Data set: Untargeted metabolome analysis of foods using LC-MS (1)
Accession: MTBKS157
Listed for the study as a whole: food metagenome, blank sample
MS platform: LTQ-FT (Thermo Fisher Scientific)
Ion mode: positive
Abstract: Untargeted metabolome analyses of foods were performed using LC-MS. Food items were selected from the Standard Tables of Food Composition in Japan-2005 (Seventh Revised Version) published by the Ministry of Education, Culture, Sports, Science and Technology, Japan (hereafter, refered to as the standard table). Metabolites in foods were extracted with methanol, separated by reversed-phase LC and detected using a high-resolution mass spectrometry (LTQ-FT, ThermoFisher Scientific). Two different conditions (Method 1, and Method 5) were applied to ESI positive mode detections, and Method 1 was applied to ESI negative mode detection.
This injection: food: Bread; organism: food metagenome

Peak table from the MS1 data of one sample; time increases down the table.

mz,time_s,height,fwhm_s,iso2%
1278.912,5966,2.2e4,118,-
1094.847,5966,1.1e4,24,-
527.320,5969,4.9e4,34,-
536.380,5969,4.5e4,38,-
543.294,5969,1.5e4,31,-
475.383,5969,1.4e4,88,-
512.417,5969,1.4e4,27,-
629.477,5969,8.5e3,59,-
691.445,5969,8.4e3,38,-
487.327,5973,6.6e4,42,-
1022.650,5973,3.2e4,34,-
575.391,5973,1.2e4,35,-
971.598,5973,8.6e3,25,-
1000.669,5977,2.5e4,30,23
653.427,5977,1.6e4,38,-
505.337,5977,1.6e4,44,-
989.612,5977,8.3e3,46,-
655.544,5977,8.2e3,35,-
698.592,5977,7.9e3,41,-
613.838,5980,1.3e4,18,-
702.542,5980,1.1e4,42,-
791.531,5984,2.2e4,56,-
670.560,5984,1.1e4,51,-
655.554,5984,1.0e4,62,-
973.613,5988,7.1e4,33,23
639.539,5988,4.1e4,33,14
844.581,5988,3.3e4,53,-
995.582,5988,2.0e4,30,-
1322.892,5988,1.3e4,48,-
387.311,5988,1.2e4,23,-
468.390,5988,8.5e3,26,-
811.554,5991,3.4e4,26,16
696.501,5991,1.6e4,54,-
1468.933,5991,9.3e3,33,-
951.841,5991,8.5e3,16,-
997.603,5991,7.9e3,44,-
467.327,5994,5.1e4,22,-
1318.872,5994,1.1e4,26,-
612.645,5994,1.0e4,26,-
1257.897,5994,9.3e3,23,-
531.317,5997,6.6e4,26,-
825.593,5997,4.8e4,22,-
1233.889,5997,2.3e4,19,-
1099.586,5997,2.1e4,12,-
685.527,5997,1.5e4,16,-
576.371,5997,1.5e4,13,-
1312.882,5997,1.4e4,22,-
275.076,5997,1.1e4,13,-
1061.628,5997,1.1e4,19,-
1338.914,5997,1.1e4,22,-
653.588,5997,8.3e3,33,-
601.370,6000,8.0e4,22,-
413.290,6000,6.5e4,22,-
1083.608,6000,6.5e4,16,-
615.386,6000,5.4e4,22,-
569.272,6000,4.7e4,22,-
780.366,6000,2.4e4,26,-
666.605,6000,2.3e4,44,-
1066.611,6000,1.7e4,33,-
590.354,6000,1.5e4,26,-
610.187,6000,9.3e3,79,-
1339.945,6000,8.8e3,23,-
253.086,6003,1.7e4,33,-
1064.608,6006,7.2e4,30,-
648.396,6006,3.4e4,20,-
1255.877,6006,2.5e4,30,-
662.409,6006,2.2e4,22,-
1051.647,6006,2.0e4,26,-
702.550,6006,1.8e4,22,-
643.588,6006,1.7e4,45,-
716.564,6006,1.2e4,60,-
858.602,6006,1.1e4,52,-
598.506,6006,1.0e4,115,-
617.514,6006,1.0e4,27,-
613.484,6010,4.2e4,37,-
327.271,6010,4.0e4,123,-
688.467,6010,2.8e4,18,-
665.459,6010,2.1e4,111,-
774.525,6010,1.5e4,92,-
885.552,6010,1.3e4,37,-
635.416,6010,9.0e3,103,-
1199.916,6014,1.0e5,61,-
755.517,6014,7.3e4,18,-
671.459,6014,6.7e4,18,-
708.512,6014,6.2e4,54,-
747.515,6014,5.2e4,197,-
570.458,6014,3.6e4,43,-
828.582,6014,2.7e4,23,-
849.521,6014,1.7e4,38,-
763.519,6014,1.7e4,19,-
750.483,6014,1.6e4,40,-
1257.864,6014,1.5e4,31,-
671.565,6014,1.2e4,33,-
658.512,6014,1.2e4,72,-
892.528,6014,1.1e4,26,-
860.547,6014,1.1e4,26,-
439.285,6018,8.7e4,15,-
543.293,6018,6.9e4,15,-
764.539,6018,6.7e4,65,-
1015.688,6018,5.3e4,31,-
575.391,6018,4.3e4,19,-
614.486,6018,4.1e4,31,-
1306.889,6018,3.8e4,31,37
614.738,6018,2.8e4,27,-
675.746,6018,1.7e4,22,-
720.553,6018,1.7e4,28,-
1251.899,6018,1.6e4,18,-
700.545,6018,1.1e4,46,-
628.507,6018,1.0e4,38,-
991.372,6018,8.0e3,30,-
961.844,6021,1.1e5,16,-
691.575,6021,9.9e4,65,-
886.594,6021,8.6e4,20,-
355.285,6021,8.5e4,20,-
1277.909,6021,7.3e4,47,37
758.571,6021,7.1e4,92,-
518.323,6021,6.6e4,24,-
709.518,6021,6.4e4,31,-
840.622,6021,6.3e4,24,-
854.596,6021,5.9e4,27,-
994.679,6021,5.4e4,34,-
750.583,6021,4.5e4,54,-
872.611,6021,4.5e4,20,-
964.824,6021,4.3e4,58,-
1283.881,6021,4.3e4,50,-
902.571,6021,4.2e4,19,-
744.554,6021,4.0e4,57,-
1094.851,6021,3.5e4,79,-
730.529,6021,3.5e4,27,-
685.427,6021,3.0e4,16,-
562.949,6021,2.8e4,186,-
693.518,6021,2.7e4,47,-
337.274,6021,2.4e4,20,-
717.599,6021,2.3e4,61,-
747.087,6021,2.0e4,109,-
889.646,6021,1.9e4,37,-
725.554,6021,1.8e4,24,-
823.607,6021,1.8e4,28,-
904.583,6021,1.6e4,31,-
853.599,6021,1.4e4,76,-
749.538,6021,1.3e4,40,-
408.276,6021,1.3e4,19,-
821.733,6021,1.2e4,24,-
1015.849,6025,7.2e4,31,-
746.571,6025,5.5e4,92,-
341.268,6025,4.6e4,31,-
472.343,6025,4.4e4,16,-
772.581,6025,4.3e4,103,-
729.596,6025,4.3e4,61,-
824.460,6025,3.6e4,22,-
677.527,6025,3.6e4,20,-
613.841,6025,3.3e4,34,-
517.715,6025,3.1e4,227,-
519.210,6025,3.1e4,96,-
612.643,6025,3.0e4,50,-
562.070,6025,2.9e4,207,-
562.517,6025,2.7e4,16,-
561.196,6025,2.4e4,82,-
693.530,6025,2.3e4,37,-
959.674,6025,2.2e4,46,-
815.566,6025,2.1e4,61,-
394.618,6025,2.0e4,30,-
889.658,6025,2.0e4,74,-
486.355,6025,1.6e4,20,-
839.767,6025,1.5e4,34,-
730.629,6025,1.5e4,28,-
518.088,6025,1.2e4,30,-
728.561,6030,4.2e4,57,-
526.431,6030,3.7e4,40,-
423.290,6030,3.5e4,16,-
908.540,6030,2.1e4,26,-
865.523,6030,1.5e4,34,-
610.568,6030,1.5e4,49,-
1254.913,6030,1.1e4,34,-
482.407,6034,2.8e4,40,-
864.534,6034,1.7e4,36,-
996.583,6034,1.5e4,27,-
484.309,6037,1.0e5,16,-
1064.607,6037,5.0e4,16,-
848.518,6037,1.6e4,43,-
653.529,6037,1.4e4,22,-
1084.613,6040,1.1e5,12,-
569.273,6040,8.4e4,16,-
1338.934,6040,2.9e4,12,-
839.152,6040,1.4e4,47,-
847.507,6040,1.3e4,16,-
613.690,6040,1.3e4,84,-
778.538,6040,9.7e3,38,-
307.263,6043,1.1e5,16,-
957.615,6043,4.4e4,16,-
1255.870,6043,2.3e4,24,-
438.379,6043,1.9e4,37,-
394.610,6043,1.8e4,41,-
848.511,6043,1.6e4,87,-
380.316,6046,1.0e5,17,-
387.311,6046,8.4e4,20,-
983.596,6046,4.3e4,13,-
584.476,6046,1.2e4,43,-
766.536,6046,1.0e4,37,-
627.468,6046,9.9e3,28,-
405.321,6050,8.3e4,17,-
427.303,6050,8.0e4,17,-
422.348,6050,3.4e4,13,-
1253.911,6050,1.9e4,71,-
675.750,6050,1.9e4,14,-
760.464,6050,1.7e4,45,-
699.589,6050,1.5e4,43,-
751.597,6050,1.3e4,42,-
800.627,6050,1.2e4,18,-
732.567,6050,1.1e4,34,-
561.631,6050,9.2e3,27,-
415.342,6053,5.3e4,15,-
313.274,6053,4.2e4,15,-
967.422,6053,2.2e4,17,-
1284.868,6053,2.2e4,21,-
820.507,6053,1.7e4,73,-
610.562,6053,1.6e4,76,-
394.354,6053,9.7e3,42,-
692.542,6057,2.6e4,23,-
964.589,6057,2.1e4,26,-
798.480,6057,1.5e4,25,-
422.291,6057,1.3e4,32,-
909.561,6057,1.3e4,54,-
408.277,6057,8.4e3,31,-
997.609,6061,1.0e5,50,-
977.639,6061,5.0e4,21,-
918.584,6061,1.7e4,45,-
716.446,6061,1.4e4,106,-
301.273,6061,7.8e3,21,-
780.367,6064,5.4e4,11,-
826.561,6064,3.5e4,14,-
710.585,6064,1.8e4,22,-
687.600,6064,1.7e4,21,-
653.529,6064,1.7e4,46,-
671.573,6064,1.7e4,29,-
1124.113,6064,1.5e4,53,-
844.578,6064,1.5e4,14,-
685.585,6064,1.4e4,65,-
1013.563,6064,1.4e4,25,-
440.268,6064,9.5e3,21,-
824.724,6064,8.1e3,31,-
791.532,6068,4.5e4,25,-
698.583,6068,2.6e4,79,-
852.768,6068,1.8e4,52,-
839.750,6068,1.7e4,21,-
610.190,6068,1.4e4,41,-
955.598,6071,8.4e4,53,-
824.468,6071,8.2e4,21,-
995.578,6071,5.2e4,33,-
996.597,6071,4.1e4,78,-
1004.654,6071,3.1e4,32,-
829.421,6071,3.0e4,18,-
1468.926,6071,2.3e4,42,-
1011.565,6071,1.4e4,29,-
685.575,6071,1.4e4,48,-
781.539,6071,1.3e4,32,-
724.448,6075,8.4e4,18,-
729.405,6075,4.7e4,18,-
592.550,6075,1.9e4,17,-
872.602,6075,1.6e4,35,-
630.487,6075,1.6e4,20,-
526.431,6079,2.2e4,24,-
531.406,6079,1.8e4,31,-
633.510,6082,8.5e4,28,-
750.432,6082,5.2e4,16,-
785.534,6082,4.8e4,20,-
962.240,6082,2.8e4,72,-
1471.968,6082,2.8e4,35,-
795.723,6082,1.7e4,24,-
952.842,6082,1.6e4,24,-
978.639,6082,1.3e4,28,-
562.509,6082,1.3e4,27,-
730.626,6082,1.1e4,25,-
501.354,6085,8.7e4,13,-
899.550,6085,6.4e4,20,30
915.516,6085,6.2e4,20,-
926.634,6085,6.1e4,17,-
1197.830,6085,4.2e4,17,-
750.573,6085,3.9e4,20,-
469.256,6085,3.5e4,20,-
744.546,6085,2.9e4,25,-
651.522,6085,2.9e4,25,-
759.577,6085,2.3e4,28,-
516.971,6085,2.3e4,224,-
394.624,6085,2.2e4,20,-
795.552,6085,2.0e4,35,-
820.502,6085,1.7e4,46,-
773.576,6085,1.7e4,54,-
701.558,6085,1.6e4,57,-
1122.340,6085,1.5e4,31,-
518.460,6085,1.2e4,49,-
813.567,6088,8.4e4,32,27
613.847,6088,3.6e4,60,-
967.415,6088,2.9e4,89,-
668.449,6088,2.8e4,16,-
732.555,6088,2.8e4,13,-
614.738,6088,2.6e4,131,-
677.018,6088,2.2e4,224,-
718.536,6088,2.2e4,38,-
959.677,6088,2.2e4,119,-
563.833,6088,2.0e4,90,-
1094.865,6088,2.0e4,27,-
795.570,6088,1.9e4,24,-
560.319,6088,1.9e4,165,-
673.216,6088,1.6e4,60,-
839.171,6088,1.4e4,52,-
847.727,6088,1.2e4,16,-
480.493,6088,1.2e4,49,-
313.273,6088,9.7e3,13,-
482.100,6088,9.0e3,41,-
846.087,6088,8.8e3,34,-
249.206,6092,1.9e4,146,-
951.824,6092,1.7e4,16,-
864.521,6092,1.7e4,67,-
593.478,6095,3.6e4,15,-
642.520,6095,1.6e4,40,-
952.569,6095,1.4e4,32,-
520.712,6095,1.3e4,96,-
1017.867,6095,1.1e4,27,-
628.508,6095,1.1e4,34,-
751.765,6095,9.0e3,28,-
488.395,6099,1.1e5,14,-
457.353,6099,8.3e4,14,-
336.326,6099,6.2e4,18,-
474.379,6099,4.1e4,14,-
793.549,6099,2.6e4,39,-
831.518,6099,1.6e4,29,-
1044.648,6099,1.3e4,18,-
500.394,6099,9.3e3,21,-
613.484,6103,1.1e5,28,13
476.337,6103,6.5e4,13,-
638.412,6103,3.4e4,14,-
1198.913,6103,3.0e4,33,-
937.587,6103,2.9e4,35,-
793.540,6103,2.0e4,85,-
671.562,6103,1.8e4,31,-
703.419,6103,1.6e4,14,-
687.500,6103,8.9e3,14,-
481.293,6106,8.0e4,18,-
504.369,6106,4.5e4,13,-
846.595,6106,3.8e4,21,-
624.482,6106,3.0e4,13,-
497.266,6106,2.6e4,18,-
978.592,6106,2.4e4,21,-
638.501,6106,2.3e4,21,-
714.505,6106,1.8e4,57,-
529.362,6106,1.6e4,13,-
987.646,6106,1.5e4,14,-
851.541,6106,1.0e4,25,-
452.397,6106,1.0e4,14,-
760.453,6109,1.7e4,41,-
853.613,6109,1.1e4,25,-
1011.564,6109,1.1e4,18,-
409.314,6109,9.4e3,17,-
738.465,6113,1.1e5,18,-
1202.756,6113,6.5e4,21,-
974.632,6113,5.8e4,57,-
777.477,6113,4.2e4,21,-
1004.663,6113,3.3e4,43,-
711.594,6113,1.6e4,21,-
427.317,6113,1.1e4,21,-
829.593,6113,1.1e4,32,-
441.300,6116,4.0e4,40,-
712.589,6116,3.4e4,29,-
745.381,6116,2.8e4,21,-
198.185,6116,2.3e4,175,-
612.643,6116,1.8e4,29,-
707.419,6116,1.6e4,22,-
887.610,6116,1.4e4,33,-
807.522,6116,1.2e4,22,-
323.258,6120,9.9e4,19,-
300.290,6120,8.7e4,19,-
651.521,6120,3.0e4,26,-
750.428,6124,8.9e4,23,-
993.683,6124,6.1e4,22,-
331.284,6124,5.2e4,19,-
755.383,6124,2.1e4,15,-
408.280,6124,9.6e3,72,-
439.285,6128,1.0e5,26,-
988.624,6128,9.7e4,33,-
647.491,6128,3.0e4,73,-
470.327,6128,2.3e4,15,-
490.353,6132,8.8e4,18,-
560.452,6132,4.6e4,15,-
529.407,6132,4.5e4,15,-
629.391,6132,3.9e4,18,-
255.232,6132,3.4e4,18,-
625.440,6132,2.8e4,15,-
966.638,6132,2.7e4,24,-
824.737,6132,2.1e4,114,-
711.600,6132,1.8e4,15,-
1120.606,6132,1.7e4,53,-
482.303,6132,1.4e4,26,-
802.640,6132,1.1e4,31,-
459.311,6135,1.0e5,18,-
476.338,6135,7.2e4,11,-
670.565,6135,6.3e4,83,-
639.554,6135,4.8e4,52,29
481.293,6135,4.6e4,18,-
519.140,6135,3.9e4,17,-
